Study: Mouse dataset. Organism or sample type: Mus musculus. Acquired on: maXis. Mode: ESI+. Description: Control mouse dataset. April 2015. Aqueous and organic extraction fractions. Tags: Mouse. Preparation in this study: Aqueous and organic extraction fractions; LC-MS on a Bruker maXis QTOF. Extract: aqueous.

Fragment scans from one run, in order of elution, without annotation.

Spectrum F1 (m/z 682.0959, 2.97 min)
mz,intensity
645.816,9
623.037,12
622.026,100
540.015,14
373.187,9
326.136,9
198.128,11
185.089,10
129.101,30
110.072,10

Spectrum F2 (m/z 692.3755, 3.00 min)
mz,intensity
479.254,39
471.330,24
413.166,40
342.127,73
332.152,24
311.165,27
240.133,99
213.086,26
169.096,100
141.103,35

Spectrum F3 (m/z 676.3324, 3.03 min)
mz,intensity
464.722,41
240.133,42
231.099,100
230.112,58
217.081,39
203.102,59
140.070,46
129.104,50
110.072,36
106.050,39

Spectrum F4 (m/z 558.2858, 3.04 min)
mz,intensity
342.129,48
258.145,45
240.134,81
230.111,60
203.098,100
185.091,54
183.146,37
141.100,40
129.101,86
102.056,44

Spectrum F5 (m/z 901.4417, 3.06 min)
mz,intensity
901.441,100
895.771,28
866.435,26
832.406,24
831.391,32
619.307,24
258.112,32
231.096,37
203.100,43
129.103,26

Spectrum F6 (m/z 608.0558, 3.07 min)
mz,intensity
426.135,34
368.195,35
279.132,37
258.105,36
240.133,46
240.095,30
231.098,30
203.100,62
200.099,39
129.102,100

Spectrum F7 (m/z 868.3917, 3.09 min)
mz,intensity
844.885,40
844.384,71
843.883,100
830.033,41
356.140,51
326.171,54
244.095,55
241.081,39
213.085,48
189.124,85

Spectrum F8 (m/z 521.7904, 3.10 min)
mz,intensity
300.177,27
258.140,36
228.129,65
200.139,100
183.111,53
169.095,29
141.102,32
129.102,36
117.067,26
110.072,31

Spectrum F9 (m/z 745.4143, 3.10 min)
mz,intensity
745.412,100
728.394,12
617.364,13
465.204,13
304.110,13
258.139,11
253.158,22
217.087,11
120.077,12
115.090,11

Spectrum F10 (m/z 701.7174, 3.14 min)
mz,intensity
479.259,23
413.163,62
408.222,23
360.141,36
342.127,97
241.081,30
240.133,86
213.085,40
169.096,100
141.102,47

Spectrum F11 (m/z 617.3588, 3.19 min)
mz,intensity
617.358,100
558.014,31
540.002,55
477.984,30
475.988,22
399.234,28
393.967,18
265.125,18
253.165,45
225.122,24

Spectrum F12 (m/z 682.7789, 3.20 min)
mz,intensity
622.024,100
540.002,13
326.166,14
216.100,13
213.085,25
196.061,17
185.093,27
183.146,26
130.066,13
129.099,23

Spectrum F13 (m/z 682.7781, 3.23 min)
mz,intensity
623.028,27
622.027,100
452.221,16
353.145,15
296.154,16
213.087,23
196.057,24
171.110,15
171.076,23
129.103,38

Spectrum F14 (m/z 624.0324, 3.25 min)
mz,intensity
624.033,2
622.029,100
558.016,4
540.005,11
477.988,4
475.991,2
455.986,2
393.969,3

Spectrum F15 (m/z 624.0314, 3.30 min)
mz,intensity
624.030,2
622.029,100
558.015,4
540.005,11
477.988,5
475.993,3
455.985,2
393.969,3

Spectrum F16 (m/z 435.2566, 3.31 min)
mz,intensity
431.259,42
329.176,47
318.175,49
301.147,58
227.104,92
215.140,42
204.133,46
199.106,100
185.166,79
155.082,70

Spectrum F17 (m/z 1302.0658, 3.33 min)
mz,intensity
1302.071,100
1208.985,16
845.362,43
844.364,68
568.267,29
528.190,20
413.161,16
326.169,25
317.182,23
213.085,18

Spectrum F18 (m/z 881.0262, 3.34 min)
mz,intensity
881.016,60
848.336,28
820.341,29
454.230,48
259.089,35
225.089,28
213.085,67
196.061,31
185.093,100
183.148,57

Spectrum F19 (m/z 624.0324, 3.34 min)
mz,intensity
624.032,3
622.029,100
558.015,4
540.005,12
477.989,5
475.993,3
455.986,3
415.973,2
393.969,3

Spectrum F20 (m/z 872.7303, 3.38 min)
mz,intensity
857.438,35
544.274,38
454.227,84
326.164,69
213.085,100
203.142,39
196.057,49
185.091,63
132.101,70
129.101,37

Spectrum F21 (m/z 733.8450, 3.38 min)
mz,intensity
502.183,14
462.290,15
387.147,57
349.207,23
316.113,100
298.104,17
288.119,29
245.077,33
227.065,46
187.074,18

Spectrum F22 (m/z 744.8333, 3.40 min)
mz,intensity
744.837,100
456.157,20
316.114,37
304.105,21
303.097,25
288.115,23
248.162,22
213.084,21
147.112,21
129.102,27

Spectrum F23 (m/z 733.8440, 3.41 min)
mz,intensity
644.005,25
622.022,22
502.166,27
486.205,33
387.147,61
316.113,100
258.111,33
245.074,34
227.065,51
213.085,25

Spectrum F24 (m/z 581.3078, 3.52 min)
mz,intensity
563.274,30
326.167,36
258.142,43
199.109,28
187.141,28
185.095,38
141.100,30
129.101,100
120.082,43
102.053,42

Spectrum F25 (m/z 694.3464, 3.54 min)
mz,intensity
387.148,47
316.111,100
288.116,30
276.155,20
245.078,33
227.066,68
217.081,25
189.085,20
187.071,24
129.103,26

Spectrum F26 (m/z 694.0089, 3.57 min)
mz,intensity
387.150,39
316.111,100
288.119,30
286.100,29
258.142,31
258.109,44
227.067,47
157.080,27
129.102,38
110.070,35

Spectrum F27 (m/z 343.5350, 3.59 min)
mz,intensity
272.173,47
255.144,89
229.155,31
197.104,27
175.122,25
173.127,94
157.097,30
120.081,100
115.084,33
103.052,26

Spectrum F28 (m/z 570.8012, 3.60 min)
mz,intensity
275.208,16
257.196,16
244.129,14
226.117,35
216.130,15
215.138,22
213.087,22
185.092,19
129.102,100
110.068,15

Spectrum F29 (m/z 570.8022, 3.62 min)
mz,intensity
275.206,12
244.128,20
240.133,15
226.117,32
215.138,24
213.085,35
209.090,15
147.112,17
130.104,21
129.102,100

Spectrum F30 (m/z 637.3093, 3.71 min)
mz,intensity
637.314,18
544.200,15
415.169,12
362.240,16
344.123,14
244.127,17
226.118,40
213.086,32
209.089,11
129.102,100

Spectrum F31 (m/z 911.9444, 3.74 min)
mz,intensity
911.948,64
669.362,15
503.318,18
486.217,20
388.160,23
387.150,80
316.113,100
260.193,15
245.079,18
227.062,16

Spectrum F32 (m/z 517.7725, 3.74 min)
mz,intensity
254.151,21
226.154,28
205.093,29
183.113,20
169.132,22
156.078,30
155.081,100
129.101,34
127.085,55
120.081,41

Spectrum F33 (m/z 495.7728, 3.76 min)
mz,intensity
447.266,50
343.204,55
284.131,42
240.129,53
213.084,45
175.120,48
136.075,61
129.102,100
120.082,74
110.070,65

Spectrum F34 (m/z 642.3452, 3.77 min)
mz,intensity
602.016,90
567.249,61
495.229,74
483.227,64
234.139,62
185.125,100
175.119,64
130.066,55
129.105,71
110.071,61

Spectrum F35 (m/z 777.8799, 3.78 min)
mz,intensity
387.150,39
316.112,100
288.121,23
245.075,47
244.092,21
227.065,67
171.111,21
159.075,21
143.117,21
133.060,28

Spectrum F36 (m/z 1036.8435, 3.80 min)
mz,intensity
1036.843,47
622.054,20
388.147,20
387.148,100
317.117,44
316.112,69
258.113,23
245.075,65
244.092,20
227.074,22

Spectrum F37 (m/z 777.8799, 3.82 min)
mz,intensity
387.149,43
316.112,100
288.119,33
286.101,26
245.076,51
244.091,26
227.065,71
159.075,26
143.117,24
133.062,31

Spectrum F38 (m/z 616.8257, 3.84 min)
mz,intensity
616.832,55
539.998,54
312.115,59
258.111,54
245.075,74
240.130,50
217.081,91
171.074,56
143.116,50
129.101,100

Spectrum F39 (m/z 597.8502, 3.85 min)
mz,intensity
466.273,58
379.217,95
369.227,51
331.191,38
330.695,36
325.187,36
201.124,39
200.140,100
195.113,50
183.147,46

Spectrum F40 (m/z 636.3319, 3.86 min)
mz,intensity
636.330,84
453.243,61
443.257,99
358.170,100
340.161,77
330.176,92
273.157,87
259.104,95
202.081,87
129.102,77

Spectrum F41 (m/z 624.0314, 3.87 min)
mz,intensity
624.033,2
622.028,100
558.016,4
540.005,10
477.988,4
475.993,2
455.987,2
413.974,2
393.969,3

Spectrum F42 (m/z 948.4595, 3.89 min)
mz,intensity
948.453,14
387.150,67
316.113,100
301.146,33
288.118,22
286.096,16
245.074,32
228.065,12
227.065,47
133.061,16

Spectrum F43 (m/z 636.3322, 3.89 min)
mz,intensity
636.328,100
471.254,60
443.259,62
340.159,42
330.175,38
259.100,39
202.076,43
201.127,39
171.114,38
129.100,71

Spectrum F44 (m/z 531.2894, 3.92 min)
mz,intensity
489.276,31
447.264,29
286.193,30
245.094,94
231.094,29
173.125,40
129.102,54
115.088,28
110.073,40
104.053,100

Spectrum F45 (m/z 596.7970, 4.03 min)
mz,intensity
596.795,100
453.261,54
452.753,38
379.222,33
282.170,28
183.151,32
174.056,34
169.096,37
146.063,33
120.080,59

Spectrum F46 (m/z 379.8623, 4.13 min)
mz,intensity
260.200,21
254.157,23
227.102,37
201.066,20
200.138,26
147.113,27
141.104,23
130.084,34
129.102,95
120.081,100

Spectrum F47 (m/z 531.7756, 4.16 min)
mz,intensity
373.154,21
286.077,28
285.074,74
240.134,20
201.121,33
155.081,34
136.075,19
130.087,23
129.102,100
120.080,30

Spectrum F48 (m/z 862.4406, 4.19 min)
mz,intensity
862.438,100
622.031,27
432.192,14
413.183,27
357.169,16
260.126,16
197.125,19
187.119,17
185.097,16
129.100,14

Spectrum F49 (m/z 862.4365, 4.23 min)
mz,intensity
862.438,100
860.453,26
745.900,19
622.040,24
558.345,16
357.175,32
231.134,22
216.139,18
213.087,15
102.057,19

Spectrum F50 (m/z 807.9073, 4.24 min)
mz,intensity
807.908,100
806.392,29
272.161,31
235.112,30
226.113,32
215.136,68
173.090,29
157.139,30
136.077,28
129.103,42

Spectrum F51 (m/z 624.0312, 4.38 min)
mz,intensity
624.031,2
622.028,100
558.015,4
540.005,13
477.987,4
475.991,3
455.986,3
415.973,2
393.970,2

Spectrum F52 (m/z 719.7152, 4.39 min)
mz,intensity
719.719,45
304.123,36
276.130,44
201.119,38
185.093,38
177.099,75
171.149,43
169.135,46
129.101,36
120.079,100

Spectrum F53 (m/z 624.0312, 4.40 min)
mz,intensity
624.030,2
622.028,100
558.016,3
540.005,11
477.988,5
475.992,3
455.986,2
393.969,2

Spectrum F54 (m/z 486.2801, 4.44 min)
mz,intensity
416.296,19
240.132,25
239.149,21
228.129,21
215.105,17
195.073,17
169.131,19
167.080,20
129.102,100
120.083,40

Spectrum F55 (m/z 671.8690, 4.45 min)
mz,intensity
565.797,100
258.104,43
227.100,100
201.126,38
199.109,86
187.071,40
186.124,43
185.164,61
159.092,64
129.101,91

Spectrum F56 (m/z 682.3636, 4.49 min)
mz,intensity
623.024,37
622.023,100
430.224,26
400.225,26
390.242,31
229.115,30
201.121,30
173.127,64
129.101,56
120.085,25

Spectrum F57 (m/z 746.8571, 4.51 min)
mz,intensity
484.268,28
372.195,37
371.194,41
300.153,55
229.117,83
213.080,26
201.121,100
187.110,38
185.164,27
110.068,29

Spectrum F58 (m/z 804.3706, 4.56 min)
mz,intensity
599.298,65
582.232,44
486.213,100
458.225,44
438.176,41
415.182,87
344.143,98
256.164,39
229.118,48
185.126,45

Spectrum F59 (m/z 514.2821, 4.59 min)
mz,intensity
441.194,35
301.187,56
244.165,28
229.116,46
213.087,97
201.122,100
191.084,39
185.093,43
143.080,37
129.103,39

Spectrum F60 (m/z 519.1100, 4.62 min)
mz,intensity
365.193,4
277.117,5
272.061,13
271.059,100
227.104,6
217.095,5
207.110,5
201.124,5
129.102,11
120.081,11

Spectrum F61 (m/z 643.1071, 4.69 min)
mz,intensity
602.021,37
358.121,62
302.148,40
229.117,57
229.083,46
201.122,78
173.127,41
157.132,43
136.078,42
129.103,100

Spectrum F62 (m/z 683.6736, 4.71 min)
mz,intensity
623.033,27
622.027,100
556.299,24
508.245,28
243.130,25
228.135,23
159.089,24
155.082,27
129.103,47
110.074,29

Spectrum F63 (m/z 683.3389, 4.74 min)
mz,intensity
623.031,36
622.026,100
572.276,22
557.314,23
326.243,23
240.141,23
215.136,23
211.138,25
140.074,22
129.099,51

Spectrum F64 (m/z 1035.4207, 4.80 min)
mz,intensity
1035.424,70
855.409,24
756.332,52
643.255,100
573.220,39
572.215,99
502.182,39
501.180,78
473.183,24
388.098,45

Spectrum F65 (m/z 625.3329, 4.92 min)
mz,intensity
623.030,38
622.028,100
558.017,6
541.008,5
540.003,17
477.989,5
475.995,3
455.988,3
413.977,3
393.969,3

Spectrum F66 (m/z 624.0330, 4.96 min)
mz,intensity
624.032,2
622.029,100
558.017,4
541.006,2
540.005,11
477.988,5
475.995,3
455.986,3
413.977,2
393.971,3

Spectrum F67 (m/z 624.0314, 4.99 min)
mz,intensity
624.031,3
622.029,100
558.016,4
540.005,12
477.989,5
475.994,3
455.987,2
393.970,3

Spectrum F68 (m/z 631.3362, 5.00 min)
mz,intensity
413.190,27
229.121,28
221.126,44
187.083,26
173.127,32
169.097,26
159.094,45
129.102,100
120.082,31
110.071,27

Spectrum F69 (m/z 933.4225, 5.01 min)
mz,intensity
781.157,32
707.350,32
608.310,72
244.132,33
212.098,31
186.088,31
169.133,37
143.117,33
129.102,100
110.070,59

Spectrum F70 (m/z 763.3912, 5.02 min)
mz,intensity
659.354,39
227.101,34
202.119,28
199.108,27
173.087,28
166.061,45
157.100,33
130.102,33
129.102,100
120.081,28

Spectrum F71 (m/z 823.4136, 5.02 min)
mz,intensity
823.408,100
776.422,44
663.343,31
457.246,34
279.135,49
245.076,43
227.062,28
215.137,34
201.122,32
174.057,39

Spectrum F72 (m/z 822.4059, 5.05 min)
mz,intensity
822.407,81
663.335,50
610.316,74
493.271,52
394.208,78
298.174,72
279.131,52
245.076,92
181.097,53
110.070,100

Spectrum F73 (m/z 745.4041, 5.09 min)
mz,intensity
639.829,55
639.329,100
340.187,30
227.101,54
213.160,34
199.105,31
185.164,93
166.086,46
129.103,29
120.079,28

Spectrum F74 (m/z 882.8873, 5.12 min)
mz,intensity
811.309,26
756.335,29
643.253,80
573.221,31
572.219,100
501.180,87
473.184,37
388.098,90
273.069,35
231.060,33

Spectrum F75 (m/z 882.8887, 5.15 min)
mz,intensity
811.303,28
756.332,23
643.253,77
573.220,25
572.218,96
501.180,79
473.184,39
388.096,100
273.070,24
231.059,43

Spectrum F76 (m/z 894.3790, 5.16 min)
mz,intensity
894.386,100
702.335,29
573.226,22
572.227,21
538.289,25
502.180,23
501.182,38
388.097,50
250.117,25
231.057,23

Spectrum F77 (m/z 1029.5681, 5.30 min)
mz,intensity
514.279,31
498.278,23
497.276,31
496.270,92
481.276,30
480.274,100
478.263,57
462.266,50
353.244,20
126.022,29

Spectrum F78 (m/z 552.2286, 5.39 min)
mz,intensity
552.230,100
548.289,7
537.243,7
536.233,23
535.219,11
534.216,33
518.225,10
516.197,7
253.096,7
171.114,10

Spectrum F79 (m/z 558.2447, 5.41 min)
mz,intensity
558.247,100
556.226,32
555.234,38
538.220,18
520.222,24
442.202,18
227.113,17
187.104,18
129.102,39
120.081,32

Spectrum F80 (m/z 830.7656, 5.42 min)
mz,intensity
561.255,29
558.275,49
358.161,36
329.107,31
240.105,34
205.118,36
201.124,81
173.127,100
159.092,40
129.101,84

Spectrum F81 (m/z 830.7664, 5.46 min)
mz,intensity
732.949,23
501.167,35
263.098,25
231.059,26
201.121,50
173.128,25
157.098,23
129.100,50
120.079,100
110.071,32

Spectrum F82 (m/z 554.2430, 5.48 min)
mz,intensity
554.242,100
552.226,50
537.232,24
536.234,28
535.227,10
519.226,12
518.220,16
500.207,10
136.075,10
129.101,11

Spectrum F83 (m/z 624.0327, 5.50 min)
mz,intensity
624.031,3
622.029,100
558.015,4
540.005,14
477.988,5
475.993,3
455.984,3
413.976,2
393.971,3
331.953,2

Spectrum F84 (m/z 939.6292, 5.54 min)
mz,intensity
400.249,44
373.188,40
300.113,51
260.107,79
215.138,52
187.143,50
175.120,39
136.072,48
129.100,100
104.052,42

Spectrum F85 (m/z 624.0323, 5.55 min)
mz,intensity
624.030,2
622.029,100
558.017,5
540.005,12
477.988,5
475.993,3
455.986,4
393.972,3

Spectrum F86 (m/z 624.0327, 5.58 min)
mz,intensity
624.030,3
622.029,100
558.016,4
540.006,11
477.988,6
475.994,3
455.988,3
413.976,2
393.971,2

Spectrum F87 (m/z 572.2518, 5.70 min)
mz,intensity
572.254,65
570.223,27
555.248,21
554.239,100
553.212,15
552.208,20
534.188,46
517.184,22
516.181,58
411.181,15

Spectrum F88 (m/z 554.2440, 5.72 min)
mz,intensity
554.244,100
552.225,1
538.235,2
537.236,4
536.233,16
519.225,1
518.220,5
501.219,2
500.210,5
337.251,1

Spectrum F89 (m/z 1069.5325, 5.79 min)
mz,intensity
1051.530,44
1033.506,48
961.470,43
554.243,58
538.285,31
501.221,31
500.211,100
480.277,28
463.267,36
462.262,74

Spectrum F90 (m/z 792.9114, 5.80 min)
mz,intensity
554.246,29
538.279,23
502.265,20
501.216,23
500.210,56
498.287,17
480.271,25
463.268,50
462.264,100
337.252,58

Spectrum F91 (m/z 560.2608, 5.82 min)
mz,intensity
560.260,100
558.234,20
556.232,14
555.250,17
554.243,32
536.227,12
524.244,16
506.227,21
337.249,20
319.239,9

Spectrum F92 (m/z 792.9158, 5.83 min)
mz,intensity
554.248,50
538.276,27
500.218,42
480.273,34
463.265,47
462.265,100
338.255,20
337.255,35
319.239,18
126.020,18

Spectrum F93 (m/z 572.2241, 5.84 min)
mz,intensity
570.223,25
555.239,17
554.242,62
552.197,20
535.198,32
534.192,44
518.182,24
517.191,28
516.186,100
501.157,18

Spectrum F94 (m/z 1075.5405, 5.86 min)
mz,intensity
1056.547,24
562.252,22
561.272,37
560.263,100
555.254,24
554.244,35
538.273,32
484.247,27
464.269,22
462.268,33

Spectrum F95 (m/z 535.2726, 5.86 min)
mz,intensity
520.264,20
502.256,38
500.215,30
484.247,49
463.265,22
462.265,55
413.266,39
395.254,33
337.252,33
148.004,100

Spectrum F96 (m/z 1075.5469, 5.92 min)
mz,intensity
1075.545,33
562.284,29
561.264,45
560.256,100
556.242,37
554.241,40
538.280,41
462.259,70
173.092,29
129.103,32

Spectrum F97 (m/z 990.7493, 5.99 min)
mz,intensity
824.988,44
824.490,33
717.939,43
554.243,44
462.267,100
288.098,30
234.124,40
215.141,32
129.102,65
120.082,38

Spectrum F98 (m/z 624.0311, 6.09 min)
mz,intensity
624.032,3
622.029,100
558.017,5
540.005,13
477.988,5
475.993,3
455.986,3
415.971,2
393.969,3

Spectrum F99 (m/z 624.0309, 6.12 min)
mz,intensity
624.031,3
622.028,100
558.016,5
541.003,2
540.005,13
477.988,6
475.993,3
455.986,3
413.976,2
393.969,3

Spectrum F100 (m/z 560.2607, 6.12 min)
mz,intensity
560.261,100
558.240,32
555.237,17
554.241,20
525.245,19
524.240,18
506.236,19
411.335,19
337.253,21
115.976,19

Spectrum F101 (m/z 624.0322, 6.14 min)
mz,intensity
624.031,3
622.029,100
558.015,4
540.006,12
477.989,5
475.993,3
455.987,2
413.977,2
393.970,3

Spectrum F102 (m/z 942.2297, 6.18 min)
mz,intensity
560.268,37
303.094,31
277.118,34
267.145,40
247.139,34
243.135,29
181.095,29
136.074,47
129.101,86
120.079,100

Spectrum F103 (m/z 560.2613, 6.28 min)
mz,intensity
560.259,100
558.250,16
554.232,24
524.248,30
518.219,19
506.230,24
401.990,14
337.253,20
214.153,17
129.103,15

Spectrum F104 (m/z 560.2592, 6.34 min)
mz,intensity
560.255,100
558.227,14
557.243,13
525.247,12
524.233,12
506.218,15
375.121,12
337.243,15
319.238,17
199.139,12

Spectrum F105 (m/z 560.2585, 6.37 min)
mz,intensity
560.259,100
557.254,19
554.249,17
526.249,23
524.240,30
522.214,27
506.231,17
433.198,15
428.897,16
337.252,29

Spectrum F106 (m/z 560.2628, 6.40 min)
mz,intensity
560.266,100
558.237,14
554.245,26
540.298,16
524.236,14
516.189,14
494.582,14
337.253,27
319.243,16
110.073,21

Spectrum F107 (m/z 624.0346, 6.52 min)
mz,intensity
624.034,3
622.029,100
558.017,4
540.006,12
477.988,5
475.991,3
455.988,2
393.970,2

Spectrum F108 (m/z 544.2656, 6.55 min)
mz,intensity
544.269,100
542.246,12
538.247,16
527.248,7
526.257,10
525.233,7
508.238,10
506.241,8
340.274,8
224.006,10

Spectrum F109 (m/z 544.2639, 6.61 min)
mz,intensity
544.267,100
542.247,8
542.105,9
538.247,11
526.252,17
519.203,8
508.242,8
339.273,10
242.010,8
224.996,8

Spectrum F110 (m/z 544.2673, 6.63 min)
mz,intensity
544.262,100
538.251,21
527.239,9
526.253,16
508.241,15
506.231,9
502.228,11
339.277,27
223.991,11
187.123,9

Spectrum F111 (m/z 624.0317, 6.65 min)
mz,intensity
622.029,100
558.016,5
541.006,2
540.005,12
477.987,5
475.992,3
455.986,3
393.970,3
331.953,2

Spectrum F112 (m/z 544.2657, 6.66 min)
mz,intensity
544.265,100
538.255,17
527.260,11
524.261,12
518.193,13
508.252,16
437.134,10
396.902,12
242.007,15
223.997,15

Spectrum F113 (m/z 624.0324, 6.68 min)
mz,intensity
622.028,100
558.015,5
540.006,12
477.990,5
475.993,3
455.987,3
393.970,3

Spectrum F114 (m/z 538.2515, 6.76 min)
mz,intensity
538.249,100
521.242,17
520.242,50
502.253,23
502.218,35
484.253,23
424.490,16
413.262,17
331.153,14
148.000,20

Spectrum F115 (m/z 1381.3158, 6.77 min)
mz,intensity
1358.975,37
1356.819,25
1087.547,25
464.283,48
462.271,24
231.127,24
183.147,23
129.100,71
120.081,100
110.071,30

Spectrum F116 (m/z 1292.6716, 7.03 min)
mz,intensity
571.268,42
470.219,46
357.141,33
343.162,31
246.105,36
245.130,33
244.091,100
229.082,34
129.100,48
120.078,40

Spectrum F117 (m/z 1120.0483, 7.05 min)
mz,intensity
470.224,45
357.174,30
357.138,49
246.107,36
244.091,100
229.083,35
227.103,24
136.075,24
129.103,27
120.080,38

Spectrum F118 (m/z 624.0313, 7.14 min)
mz,intensity
624.034,3
622.029,100
558.016,3
540.005,12
477.987,5
475.992,3
455.986,2
415.973,2
393.969,3
